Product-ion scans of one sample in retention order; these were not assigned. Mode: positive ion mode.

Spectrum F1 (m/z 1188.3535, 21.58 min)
[739.5875,50],[769.8345,25],[778.7578,36],[790.6038,37],[802.2312,37],[816.3247,48],[1007.0973,45],[1039.9935,24],[1046.4034,100],[1170.8016,29]

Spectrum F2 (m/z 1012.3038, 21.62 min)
[281.0945,9],[355.1346,16],[356.1793,17],[429.1838,56],[430.1769,26],[503.0359,49],[504.1697,25],[963.5574,45],[964.3740,100],[978.3834,31]

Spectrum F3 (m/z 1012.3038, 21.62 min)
[281.1013,8],[355.0634,28],[371.1223,14],[429.1123,62],[445.1636,9],[503.1367,59],[961.2234,8],[962.2545,24],[963.2808,100],[977.2482,27]

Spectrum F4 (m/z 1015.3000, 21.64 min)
[356.2096,10],[429.2209,10],[430.2513,13],[431.1600,22],[504.2894,12],[505.1535,15],[506.0980,13],[964.5143,8],[966.2667,100],[980.4467,21]

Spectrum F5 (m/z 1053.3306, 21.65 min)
[636.5210,42],[789.6656,45],[858.8458,45],[907.6091,41],[994.1622,36],[994.8107,100],[997.1755,45],[1010.8674,58],[1018.6815,35],[1036.9916,52]

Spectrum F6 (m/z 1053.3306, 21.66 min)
[769.7020,29],[830.5564,22],[891.1991,20],[923.8002,23],[932.5358,17],[953.6909,18],[965.1608,36],[993.2911,39],[1035.5293,100],[1036.4908,17]

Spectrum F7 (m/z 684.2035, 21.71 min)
[149.0452,29],[221.0849,47],[225.0434,29],[281.0516,20],[285.0101,20],[341.0186,100],[355.0708,68],[359.0291,81],[400.9856,17],[429.0894,42]

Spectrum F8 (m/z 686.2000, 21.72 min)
[149.0450,59],[221.0846,72],[341.0180,97],[342.0183,62],[343.0160,100],[355.0704,69],[357.0681,70],[359.0288,78],[361.0266,84],[431.0876,52]

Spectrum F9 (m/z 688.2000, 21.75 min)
[343.0692,12],[356.0894,9],[357.1172,23],[358.0483,8],[359.0984,10],[429.1684,17],[430.1507,25],[431.1404,100],[432.1009,57],[433.1057,89]

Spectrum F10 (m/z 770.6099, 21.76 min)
[184.0824,100],[364.2517,4],[502.3680,11],[629.6248,92],[710.6224,4]

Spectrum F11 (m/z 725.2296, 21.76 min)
[164.0306,6],[386.3401,4],[583.8743,4],[584.7894,4],[601.5685,7],[666.5058,4],[681.5179,100],[682.5872,50],[707.5257,7],[717.0166,4]

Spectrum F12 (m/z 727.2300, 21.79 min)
[387.2917,16],[391.4695,27],[440.5381,23],[539.6093,26],[564.5296,31],[585.6587,22],[602.6144,42],[683.5402,100],[684.3687,20],[709.7939,23]

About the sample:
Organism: Homo sapiens
MS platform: LTQ Velos ETD
Method: LC-MS/MS lipidomics positive mode
Material: blood plasma
Clinical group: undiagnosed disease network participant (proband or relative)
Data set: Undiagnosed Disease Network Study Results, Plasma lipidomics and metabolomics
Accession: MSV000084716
